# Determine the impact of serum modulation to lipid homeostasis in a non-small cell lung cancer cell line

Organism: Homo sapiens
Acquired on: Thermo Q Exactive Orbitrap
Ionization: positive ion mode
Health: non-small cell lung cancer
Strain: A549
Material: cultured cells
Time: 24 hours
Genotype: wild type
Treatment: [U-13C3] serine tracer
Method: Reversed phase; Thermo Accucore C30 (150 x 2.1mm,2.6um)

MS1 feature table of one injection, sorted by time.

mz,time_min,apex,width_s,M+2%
376.395,17.99,1.1e5,5,-
925.268,17.99,1.1e5,14,-
658.476,17.99,1.1e5,8,-
380.240,17.99,9.9e4,9,-
764.518,18.00,3.9e5,9,-
778.572,18.00,1.9e5,9,-
698.264,18.00,1.7e5,3,-
419.315,18.00,1.6e5,14,-
864.523,18.00,1.5e5,19,-
654.639,18.00,1.3e5,7,-
481.443,18.00,1.3e5,5,-
780.211,18.00,1.2e5,7,-
366.372,18.00,1.2e5,6,-
463.375,18.00,1.1e5,5,-
538.144,18.00,1.1e5,9,-
443.340,18.00,1.0e5,14,-
269.189,18.00,9.2e4,7,-
666.638,18.00,8.7e4,6,-
720.365,18.01,5.2e5,5,-
882.596,18.01,2.8e5,11,-
285.184,18.01,1.9e5,11,-
704.210,18.01,1.4e5,23,-
428.409,18.01,1.4e5,18,-
397.236,18.01,1.3e5,5,-
299.200,18.01,1.3e5,16,-
219.195,18.01,1.2e5,29,-
827.511,18.01,1.1e5,10,-
1036.261,18.01,1.1e5,14,-
411.361,18.01,1.1e5,4,-
896.296,18.01,9.7e4,5,-
379.237,18.02,5.0e5,12,-
788.596,18.02,3.0e5,19,-
389.111,18.02,2.3e5,45,-
232.075,18.02,2.2e5,27,-
848.269,18.02,2.1e5,6,-
658.525,18.02,2.0e5,10,-
501.382,18.02,1.7e5,39,-
315.195,18.02,1.6e5,8,-
269.153,18.02,1.5e5,6,-
290.159,18.02,1.3e5,14,-
837.535,18.02,1.2e5,11,-
329.210,18.02,1.2e5,9,-
465.215,18.02,1.1e5,3,-
851.249,18.02,1.1e5,15,-
368.388,18.03,3.1e5,9,-
385.273,18.03,2.3e5,9,-
728.558,18.03,1.5e5,10,-
790.742,18.04,6.4e5,5,21
863.622,18.04,3.4e5,9,-
594.160,18.04,2.1e5,13,-
756.588,18.04,2.0e5,23,-
859.329,18.04,1.9e5,6,-
392.227,18.04,1.4e5,7,-
508.282,18.04,1.4e5,3,-
972.249,18.04,1.3e5,8,-
842.302,18.04,1.1e5,4,-
532.438,18.04,1.0e5,4,-
688.499,18.04,9.8e4,2,-
380.227,18.04,9.7e4,3,-
404.388,18.05,3.7e5,6,-
778.536,18.05,1.7e5,6,-
794.496,18.05,1.7e5,6,-
672.540,18.05,1.6e5,21,-
322.185,18.05,1.4e5,13,-
638.501,18.05,1.3e5,6,-
364.260,18.05,1.3e5,3,-
318.190,18.05,1.3e5,9,-
408.222,18.05,1.2e5,10,-
1228.296,18.05,1.0e5,4,-
396.222,18.05,8.2e4,3,-
223.063,18.06,4.3e5,51,-
531.407,18.06,1.5e5,14,-
844.224,18.06,1.4e5,14,-
1100.273,18.06,1.1e5,6,-
1164.284,18.06,1.1e5,5,-
381.296,18.06,1.1e5,6,-
406.137,18.06,9.5e4,5,-
795.596,18.07,3.7e5,13,-
411.382,18.07,2.0e5,7,-
633.524,18.07,1.7e5,7,-
740.545,18.07,1.4e5,4,-
287.200,18.07,1.1e5,6,-
694.327,18.07,1.1e5,5,-
755.576,18.07,1.0e5,3,-
786.482,18.08,2.1e5,6,-
826.508,18.08,2.0e5,13,-
1194.815,18.08,1.2e5,7,-
322.174,18.08,1.1e5,3,-
1339.779,18.09,4.7e5,5,39
853.528,18.09,1.7e5,10,-
373.097,18.09,1.4e5,30,-
522.203,18.09,1.2e5,32,-
765.558,18.09,1.2e5,3,-
848.514,18.09,9.1e4,6,-
254.161,18.09,9.0e4,2,-
670.186,18.10,3.9e5,9,46
754.607,18.11,4.9e5,8,-
836.537,18.11,1.7e5,16,-
590.228,18.11,1.6e5,12,-
630.191,18.11,1.6e5,38,-
763.559,18.11,1.1e5,15,-
999.287,18.11,9.1e4,8,-
283.069,18.12,1.3e5,6,-
484.347,18.12,1.1e5,15,-
819.528,18.13,4.7e5,7,20
1000.786,18.13,4.4e5,6,-
911.282,18.13,3.7e5,7,-
251.046,18.13,2.6e5,5,-
778.588,18.13,2.5e5,6,-
667.448,18.13,2.3e5,5,-
873.621,18.13,2.1e5,7,-
1379.003,18.13,1.9e5,6,-
1041.680,18.13,1.4e5,4,-
737.611,18.13,1.2e5,10,-
678.506,18.13,1.1e5,6,-
894.255,18.13,1.1e5,3,-
736.542,18.14,5.4e5,8,-
646.581,18.14,5.3e5,6,-
383.140,18.14,3.3e5,4,-
1347.879,18.14,3.0e5,6,-
726.462,18.14,2.8e5,6,-
439.202,18.14,2.8e5,6,-
731.491,18.14,2.4e5,8,-
707.491,18.14,2.2e5,7,-
694.495,18.14,2.0e5,6,-
712.337,18.14,2.0e5,51,-
495.240,18.14,1.9e5,4,-
372.099,18.14,1.7e5,40,-
698.358,18.14,1.5e5,24,-
1357.078,18.14,1.5e5,4,-
248.058,18.14,1.5e5,15,-
468.388,18.14,1.4e5,66,-
326.128,18.14,1.2e5,7,-
818.569,18.14,3.5e5,8,-
722.526,18.14,2.4e5,6,-
818.427,18.14,2.2e5,13,-
690.505,18.14,1.7e5,6,-
233.036,18.14,1.7e5,5,-
762.558,18.14,1.7e5,7,-
852.525,18.14,1.4e5,7,-
911.560,18.14,1.1e5,3,-
324.237,18.14,1.1e5,9,-
275.257,18.14,1.0e5,5,-
648.496,18.15,3.6e5,5,-
736.607,18.15,2.0e5,12,-
840.581,18.15,1.5e5,10,-
387.135,18.15,1.3e5,3,-
858.278,18.15,1.3e5,8,-
889.579,18.15,1.1e5,6,-
789.558,18.16,3.5e5,10,-
629.550,18.16,2.9e5,6,-
848.613,18.16,2.0e5,20,-
727.465,18.16,1.5e5,5,-
450.232,18.16,9.9e4,6,-
299.200,18.16,9.0e4,11,-
930.605,18.17,3.7e5,6,-
521.503,18.17,2.3e5,41,-
819.570,18.17,2.2e5,7,-
650.643,18.17,2.0e5,7,-
563.503,18.17,1.9e5,6,-
887.634,18.17,1.6e5,25,-
551.311,18.17,1.6e5,10,-
1355.005,18.17,1.2e5,7,-
779.593,18.17,1.2e5,9,-
653.550,18.17,1.2e5,3,-
810.502,18.18,1.8e5,4,-
420.222,18.18,1.6e5,38,-
564.579,18.18,1.1e5,6,-
355.367,18.18,9.5e4,6,-
505.508,18.18,8.2e4,4,-
495.440,18.19,2.9e5,6,-
812.507,18.19,1.7e5,3,-
680.654,18.19,1.4e5,9,-
552.273,18.19,1.3e5,15,-
753.521,18.19,1.1e5,2,-
429.372,18.19,7.7e4,6,-
568.534,18.20,3.8e5,5,-
535.432,18.20,3.6e5,6,-
771.563,18.20,1.5e5,8,-
358.367,18.20,1.2e5,6,-
341.099,18.20,1.1e5,10,-
538.144,18.20,1.0e5,9,-
557.409,18.20,8.0e4,5,-
580.602,18.21,4.1e5,7,-
696.493,18.22,6.3e5,6,-
610.612,18.22,3.1e5,7,-
589.518,18.22,2.1e5,8,-
752.519,18.22,1.6e5,5,-
313.273,18.22,1.2e5,9,-
906.258,18.22,9.6e4,8,-
891.299,18.23,5.1e5,5,-
1157.009,18.23,3.3e5,6,35
533.492,18.23,2.9e5,7,27
563.576,18.23,2.1e5,9,-
463.129,18.23,2.1e5,56,-
285.242,18.23,1.8e5,9,-
849.290,18.23,1.5e5,4,-
334.185,18.23,1.2e5,11,-
544.457,18.23,1.1e5,6,-
593.586,18.23,1.0e5,4,-
561.448,18.24,3.2e5,7,-
780.632,18.24,2.4e5,8,-
556.172,18.24,1.4e5,15,-
1381.016,18.24,1.3e5,13,-
704.212,18.24,1.1e5,12,-
844.223,18.24,1.1e5,10,-
269.189,18.24,1.0e5,4,-
1387.976,18.25,1.3e5,5,-
896.255,18.25,1.2e5,6,-
764.614,18.25,1.1e5,4,-
763.602,18.25,9.6e4,2,-
522.507,18.25,8.4e4,7,-
762.483,18.26,4.0e5,6,-
521.456,18.26,3.1e5,6,-
874.273,18.26,2.3e5,5,-
1398.030,18.26,1.9e5,4,-
613.518,18.26,1.6e5,5,-
962.625,18.26,1.5e5,5,-
266.284,18.26,1.5e5,5,-
342.107,18.26,1.3e5,9,-
972.249,18.26,1.2e5,6,-
240.231,18.26,1.1e5,6,-
330.278,18.26,9.8e4,3,-
438.297,18.26,8.1e4,4,-
361.273,18.27,5.2e5,6,-
364.260,18.27,3.6e5,7,-
781.636,18.27,1.3e5,7,-
406.137,18.27,1.2e5,8,-
537.535,18.27,1.1e5,8,-
836.476,18.27,9.6e4,4,-
484.281,18.28,4.3e5,6,-
886.630,18.28,2.5e5,25,-
538.162,18.28,1.3e5,11,-
254.160,18.28,1.2e5,12,-
780.211,18.28,1.1e5,3,-
275.257,18.28,1.0e5,9,-
450.232,18.28,9.6e4,8,-
1228.298,18.28,8.5e4,5,-
966.315,18.29,4.1e5,6,75
763.485,18.29,2.0e5,7,-
770.495,18.29,1.8e5,5,-
315.195,18.29,1.5e5,12,-
1100.273,18.29,1.1e5,6,-
390.276,18.29,8.9e4,5,-
759.221,18.30,5.4e5,26,-
723.660,18.30,2.9e5,6,-
781.574,18.30,1.8e5,6,-
343.294,18.30,1.6e5,45,-
776.519,18.30,1.0e5,3,-
784.464,18.30,1.0e5,6,-
686.556,18.30,1.0e5,5,-
362.276,18.30,9.6e4,6,-
763.414,18.30,8.5e4,3,-
682.633,18.31,4.1e5,5,-
311.257,18.31,2.1e5,11,-
788.498,18.31,1.4e5,3,-
577.125,18.31,1.0e5,4,-
285.100,18.31,9.1e4,6,-
762.217,18.31,8.9e4,3,-
408.222,18.31,7.9e4,5,-
609.523,18.32,5.4e5,9,-
582.508,18.32,5.2e5,6,-
813.608,18.32,5.0e5,22,-
861.666,18.32,3.2e5,6,-
720.609,18.32,2.2e5,7,-
703.213,18.32,2.1e5,33,-
763.545,18.32,2.0e5,6,-
484.450,18.32,1.7e5,5,-
863.673,18.32,1.5e5,5,-
587.463,18.32,1.4e5,3,-
823.510,18.32,1.2e5,5,-
778.228,18.32,1.1e5,5,-
936.748,18.32,1.0e5,3,-
1382.021,18.32,1.0e5,7,-
804.610,18.32,9.3e4,4,-
851.250,18.32,8.2e4,5,-
940.681,18.33,4.2e5,6,-
587.550,18.33,3.9e5,5,-
721.611,18.33,3.4e5,9,-
832.239,18.33,2.6e5,33,-
350.325,18.33,1.3e5,33,-
848.554,18.33,1.0e5,6,-
764.555,18.34,3.7e5,14,-
858.596,18.34,3.4e5,6,-
603.534,18.34,1.7e5,6,-
754.573,18.34,1.6e5,5,-
834.238,18.34,1.5e5,27,-
713.235,18.34,1.4e5,5,-
399.250,18.34,1.1e5,15,-
856.580,18.35,4.8e5,5,-
939.820,18.35,4.0e5,5,-
821.585,18.35,1.4e5,11,-
357.066,18.35,1.0e5,9,-
429.088,18.35,5.9e5,10,-
651.144,18.35,3.5e5,10,-
817.590,18.35,3.0e5,7,-
382.279,18.35,2.1e5,39,-
982.256,18.35,2.1e5,7,-
805.593,18.35,1.7e5,5,-
690.195,18.35,1.7e5,7,-
503.106,18.35,1.0e5,7,-
572.487,18.35,1.0e5,6,-
776.557,18.36,3.8e5,6,-
824.538,18.36,3.0e5,4,-
525.273,18.36,2.4e5,25,-
712.233,18.36,2.2e5,5,-
753.585,18.36,1.8e5,3,-
542.389,18.36,1.1e5,6,-
780.587,18.37,6.3e5,7,-
1136.838,18.37,3.5e5,3,-
932.621,18.37,3.4e5,3,-
833.239,18.37,2.6e5,9,-
401.074,18.37,2.2e5,7,-
612.161,18.37,1.3e5,7,-
1125.346,18.38,4.6e5,3,-
770.058,18.38,4.3e5,4,-
707.577,18.38,4.0e5,3,-
824.615,18.38,3.4e5,3,-
864.636,18.38,2.9e5,3,-
746.062,18.38,2.4e5,3,-
243.308,18.38,2.4e5,6,-
676.526,18.38,2.3e5,7,-
912.643,18.38,2.1e5,3,-
665.581,18.38,1.9e5,5,-
783.065,18.39,5.3e5,14,-
1149.346,18.39,4.5e5,8,-
916.660,18.39,3.7e5,12,-
779.552,18.39,2.8e5,8,-
359.027,18.39,2.3e5,11,-
1300.101,18.39,1.9e5,4,-
556.441,18.39,1.5e5,19,-
744.543,18.40,5.7e5,7,-
496.274,18.40,1.8e5,6,-
319.283,18.40,1.7e5,19,-
512.415,18.40,1.6e5,21,-
372.318,18.40,1.5e5,19,-
617.465,18.41,3.2e5,66,-
629.549,18.41,2.7e5,9,-
760.024,18.41,2.4e5,10,-
1140.367,18.42,5.2e5,7,-
522.514,18.42,5.1e5,6,-
772.610,18.42,4.2e5,7,-
559.507,18.42,2.5e5,9,-
983.255,18.42,2.4e5,7,-
889.579,18.42,1.9e5,4,-
752.560,18.43,5.2e5,8,-
585.522,18.43,5.0e5,5,-
220.057,18.43,4.7e5,10,-
851.556,18.43,3.5e5,13,-
790.586,18.43,2.6e5,16,-
556.404,18.44,3.4e5,44,-
844.534,18.44,2.9e5,9,-
1141.873,18.44,2.7e5,4,-
1159.848,18.44,2.6e5,5,-
761.153,18.44,2.5e5,4,-
249.132,18.44,1.2e5,4,-
998.681,18.45,6.3e5,11,-
802.622,18.45,5.7e5,9,-
761.141,18.45,3.0e5,12,-
220.841,18.45,2.7e5,11,-
791.610,18.45,2.7e5,7,-
220.060,18.45,1.9e5,6,-
773.079,18.46,6.3e5,9,-
440.321,18.46,3.7e5,18,-
760.324,18.46,3.6e5,7,-
202.259,18.46,1.6e5,8,-
753.563,18.47,5.2e5,6,-
570.571,18.47,3.8e5,5,-
779.556,18.47,3.0e5,5,-
219.282,18.47,1.4e5,7,-
522.203,18.47,1.3e5,5,-
712.524,18.48,6.1e5,7,-
1331.154,18.48,5.5e5,5,-
1140.871,18.48,4.7e5,6,-
760.356,18.48,3.3e5,3,-
552.560,18.48,3.1e5,5,-
525.274,18.48,2.4e5,986,-
535.557,18.48,1.7e5,3,-
417.729,18.48,1.5e5,5,-
1177.379,18.49,5.6e5,6,-
751.602,18.49,3.8e5,5,-
917.663,18.49,2.9e5,10,-
1166.883,18.49,2.9e5,6,-
675.513,18.49,2.8e5,6,-
714.532,18.49,2.4e5,4,-
201.605,18.49,1.6e5,14,-
850.554,18.50,5.6e5,15,-
1188.870,18.50,2.9e5,7,-
806.604,18.50,2.7e5,24,-
202.256,18.51,3.4e5,12,-
651.532,18.51,2.4e5,6,-
593.559,18.52,2.6e5,7,-
760.845,18.52,1.9e5,5,-
275.257,18.52,1.4e5,8,-
840.523,18.52,1.3e5,11,-
475.414,18.52,1.2e5,4,-
796.074,18.52,6.3e5,7,-
797.589,18.52,6.1e5,10,-
672.487,18.52,3.0e5,37,-
605.549,18.52,2.7e5,5,-
